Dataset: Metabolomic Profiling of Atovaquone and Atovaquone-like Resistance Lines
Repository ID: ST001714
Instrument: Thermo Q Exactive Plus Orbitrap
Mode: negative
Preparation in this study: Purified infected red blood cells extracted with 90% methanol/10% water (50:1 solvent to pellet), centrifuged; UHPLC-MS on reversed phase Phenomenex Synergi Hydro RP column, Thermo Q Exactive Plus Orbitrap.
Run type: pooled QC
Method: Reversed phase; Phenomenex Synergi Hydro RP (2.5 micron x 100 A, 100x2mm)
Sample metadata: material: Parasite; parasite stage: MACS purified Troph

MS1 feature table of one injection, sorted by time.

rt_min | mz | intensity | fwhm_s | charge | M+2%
12.40 | 296.184 | 5.3e5 | 33 | - | -
12.40 | 171.066 | 4.1e5 | 13 | 1 | -
12.40 | 251.051 | 4.0e5 | 33 | - | -
12.40 | 141.056 | 3.8e5 | 37 | - | -
12.40 | 202.988 | 3.4e5 | 34 | - | -
12.40 | 474.184 | 3.4e5 | 5 | 1 | -
12.40 | 210.150 | 2.9e5 | 19 | 1 | -
12.40 | 236.971 | 2.7e5 | 131 | - | -
12.40 | 272.223 | 1.8e5 | 17 | - | -
12.40 | 282.208 | 1.5e5 | 14 | 1 | -
12.40 | 282.169 | 1.2e5 | 19 | - | -
12.40 | 209.005 | 1.0e5 | 31 | - | -
12.40 | 374.311 | 8.8e4 | 28 | - | -
12.41 | 302.100 | 5.3e5 | 6 | 1 | -
12.43 | 218.006 | 2.6e5 | 37 | - | -
12.43 | 440.252 | 2.3e5 | 7 | 1 | -
12.43 | 201.169 | 1.5e5 | 19 | - | -
12.43 | 151.040 | 1.3e5 | 10 | - | -
12.44 | 125.061 | 9.8e4 | 10 | - | -
12.45 | 127.001 | 6.6e5 | 37 | - | -
12.45 | 276.199 | 2.9e5 | 34 | - | -
12.45 | 352.159 | 1.0e5 | 31 | - | -
12.46 | 245.114 | 5.0e5 | 6 | 1 | -
12.46 | 211.011 | 3.9e5 | 134 | - | -
12.46 | 151.061 | 3.4e5 | 37 | - | -
12.46 | 327.038 | 2.2e5 | 32 | - | -
12.46 | 147.047 | 1.1e5 | 21 | - | -
12.46 | 143.021 | 8.9e4 | 49 | - | -
12.46 | 231.019 | 8.8e4 | 33 | - | -
12.47 | 227.104 | 1.6e5 | 7 | - | -
12.47 | 274.203 | 1.5e5 | 37 | - | -
12.47 | 156.991 | 1.0e5 | 50 | - | -
12.50 | 299.006 | 4.8e5 | 33 | - | -
12.50 | 142.020 | 4.6e5 | 50 | - | -
12.50 | 191.073 | 2.3e5 | 16 | - | -
12.50 | 305.023 | 1.6e5 | 30 | - | -
12.50 | 235.119 | 1.2e5 | 38 | - | -
12.50 | 173.129 | 1.0e5 | 33 | - | -
12.50 | 381.010 | 8.7e4 | 29 | - | -
12.51 | 236.023 | 1.4e5 | 7 | - | -
12.51 | 219.087 | 1.1e5 | 35 | - | -
12.51 | 279.083 | 9.7e4 | 33 | - | -
12.54 | 174.041 | 1.6e5 | 7 | - | -
12.54 | 357.276 | 1.4e5 | 30 | - | -
12.55 | 261.056 | 1.9e5 | 7 | - | -
12.56 | 259.203 | 1.9e5 | 16 | - | -
12.56 | 234.135 | 1.7e5 | 41 | - | -
12.56 | 259.005 | 1.0e5 | 7 | - | -
12.57 | 127.040 | 1.3e5 | 25 | - | -
12.58 | 343.076 | 3.9e5 | 7 | 1 | -
12.58 | 259.130 | 2.8e5 | 7 | 1 | -
12.58 | 217.108 | 1.5e5 | 38 | - | -
12.58 | 359.041 | 9.2e4 | 7 | - | -
12.59 | 283.055 | 1.1e5 | 7 | - | -
12.60 | 175.098 | 1.2e5 | 29 | - | -
12.61 | 147.066 | 4.2e5 | 17 | 1 | -
12.61 | 161.046 | 2.1e5 | 8 | - | -
12.61 | 157.051 | 2.1e5 | 15 | - | -
12.61 | 119.035 | 9.7e4 | 32 | - | -
12.65 | 159.066 | 6.2e5 | 19 | 1 | 5
12.65 | 173.045 | 3.7e5 | 11 | 1 | -
12.65 | 244.192 | 3.4e5 | 24 | 1 | -
12.65 | 174.077 | 1.0e5 | 11 | - | -
12.66 | 150.056 | 3.3e5 | 32 | - | -
12.66 | 257.078 | 1.5e5 | 5 | - | -
12.66 | 262.130 | 1.3e5 | 26 | - | -
12.69 | 243.062 | 2.6e5 | 7 | 1 | -
12.69 | 131.035 | 2.2e5 | 13 | - | -
12.70 | 228.124 | 9.3e4 | 12 | - | -
12.72 | 202.109 | 2.1e5 | 19 | - | -
12.72 | 238.085 | 1.3e5 | 13 | - | -
12.72 | 292.096 | 1.2e5 | 8 | - | -
12.73 | 227.090 | 2.9e5 | 13 | 1 | -
12.73 | 161.046 | 2.1e5 | 13 | - | -
12.73 | 112.040 | 2.0e5 | 10 | - | -
12.73 | 189.077 | 1.7e5 | 11 | - | -
12.73 | 213.075 | 1.4e5 | 28 | - | -
12.73 | 280.132 | 1.3e5 | 11 | - | -
12.73 | 186.077 | 1.1e5 | 11 | - | -
12.73 | 199.059 | 1.0e5 | 23 | - | -
12.74 | 248.999 | 2.3e5 | 5 | - | -
12.75 | 227.017 | 2.8e5 | 5 | - | -
12.75 | 242.982 | 2.3e5 | 5 | - | -
12.76 | 211.023 | 2.1e5 | 5 | - | -
12.76 | 313.018 | 1.9e5 | 4 | - | -
12.77 | 146.090 | 3.2e5 | 13 | - | -
12.80 | 376.136 | 5.3e5 | 6 | 1 | -
12.80 | 160.935 | 3.5e5 | 8 | - | -
12.80 | 244.939 | 1.8e5 | 4 | - | -
12.80 | 175.061 | 1.7e5 | 8 | - | -
12.80 | 188.093 | 1.3e5 | 7 | - | -
12.80 | 349.027 | 1.3e5 | 11 | - | -
12.80 | 293.114 | 1.2e5 | 5 | - | -
12.82 | 332.110 | 1.2e5 | 6 | - | -
12.83 | 635.121 | 1.1e5 | 12 | - | -
12.84 | 649.092 | 1.6e5 | 13 | 1 | -
12.84 | 630.118 | 1.4e5 | 9 | 1 | -
12.85 | 316.115 | 3.1e5 | 7 | 1 | -
12.85 | 928.212 | 1.1e5 | 7 | 2 | -
12.85 | 709.122 | 8.5e4 | 10 | 1 | -
